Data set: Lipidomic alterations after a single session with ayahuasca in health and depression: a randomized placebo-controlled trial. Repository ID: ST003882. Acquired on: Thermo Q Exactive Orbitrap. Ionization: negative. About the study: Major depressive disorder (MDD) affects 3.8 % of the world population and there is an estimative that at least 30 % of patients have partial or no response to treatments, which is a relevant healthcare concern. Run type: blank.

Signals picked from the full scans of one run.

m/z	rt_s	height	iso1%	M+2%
113.061	814	1.7e5	-	-
333.156	814	2.2e5	-	-
216.982	814	1.9e5	-	-
610.309	814	1.5e5	-	-
391.197	814	1.4e5	-	-
429.249	814	1.4e5	-	-
275.026	814	1.3e5	-	-
415.234	815	2.5e5	-	-
582.313	815	1.4e5	-	-
417.250	815	1.4e5	-	-
712.962	815	1.3e5	-	-
303.145	815	1.2e5	-	-
475.291	816	1.3e5	-	-
287.114	816	1.3e5	-	-
656.956	816	1.3e5	-	-
375.239	816	1.3e5	-	-
661.547	817	3.2e5	-	-
125.900	817	2.7e5	-	-
220.011	817	2.2e5	-	-
229.108	817	1.8e5	-	-
447.224	817	1.7e5	-	-
483.310	817	1.6e5	-	-
363.203	817	1.6e5	-	-
467.287	817	1.5e5	-	-
547.313	817	1.4e5	-	-
382.982	817	1.3e5	-	-
379.153	817	1.3e5	-	-
763.013	817	1.3e5	-	-
436.183	817	1.1e5	-	-
219.999	817	3.3e5	-	-
375.203	817	2.1e5	-	-
305.161	817	1.3e5	-	-
327.181	817	1.3e5	-	-
433.245	817	1.3e5	-	-
403.234	817	1.1e5	-	-
471.259	817	1.0e5	-	-
238.989	817	1.0e5	-	-
347.172	817	1.0e5	-	-
186.114	817	9.8e4	-	-
301.129	818	1.4e5	-	-
393.278	818	1.3e5	-	-
225.113	818	1.3e5	-	-
452.214	818	1.1e5	-	-
315.181	818	1.1e5	-	-
202.997	819	3.7e5	-	-
127.897	819	1.7e5	-	-
354.014	819	1.5e5	-	-
201.036	819	1.4e5	-	-
227.092	820	1.3e5	-	-
361.223	820	1.2e5	-	-
127.997	820	1.0e5	-	-
217.086	820	3.5e5	-	-
216.986	820	2.8e5	-	-
257.052	820	1.7e5	-	-
188.011	820	1.2e5	-	-
422.935	820	1.2e5	-	-
153.092	820	9.5e4	-	-
264.946	821	4.2e5	-	-
125.900	821	3.4e5	-	-
475.255	821	1.6e5	-	-
224.023	821	1.3e5	-	-
128.005	821	1.3e5	-	-
136.863	822	3.8e5	-	-
141.025	822	1.5e5	-	-
173.082	822	3.2e5	-	-
141.063	822	1.3e5	-	-
209.004	822	1.1e5	-	-
130.059	822	8.6e4	-	-
171.027	823	2.2e5	-	-
636.975	823	1.3e5	-	-
131.071	824	2.0e5	-	-
303.145	824	7.3e4	-	-
247.014	825	2.7e5	-	-
174.002	825	2.5e5	-	-
389.182	825	1.2e5	-	-
434.920	825	2.6e5	-	-
516.924	825	1.5e5	-	-
336.940	825	1.2e5	-	-
213.016	825	1.0e5	-	-
167.071	825	9.1e4	-	-
364.951	825	8.1e4	-	-
358.935	826	4.4e5	-	-
352.918	826	4.0e5	-	-
178.963	826	3.6e5	-	-
117.019	826	2.7e5	-	-
440.937	826	2.3e5	-	-
178.951	826	1.9e5	-	-
260.954	826	1.5e5	-	-
147.963	826	1.1e5	-	-
313.129	826	7.0e4	-	-
282.948	827	1.8e5	-	-
212.129	827	1.0e5	-	-
216.909	827	9.1e4	-	-
285.135	827	8.7e4	-	-
429.213	827	8.0e4	-	-
197.118	827	7.2e4	-	-
403.197	827	7.0e4	-	-
158.989	828	9.8e4	-	-
148.970	829	2.0e5	-	-
260.874	829	9.0e4	-	-
303.233	831	1.3e5	-	-
214.833	831	7.4e4	-	-
540.322	831	2.8e5	-	-
225.796	831	1.5e5	-	-
313.239	831	7.9e4	-	-
241.039	832	7.5e4	-	-
309.990	832	7.5e4	-	-
249.150	833	7.4e4	-	-
361.187	833	7.2e4	-	-
259.083	833	7.1e4	-	-
271.192	834	9.4e4	-	-
415.198	834	8.0e4	-	-
336.965	835	6.8e4	-	-
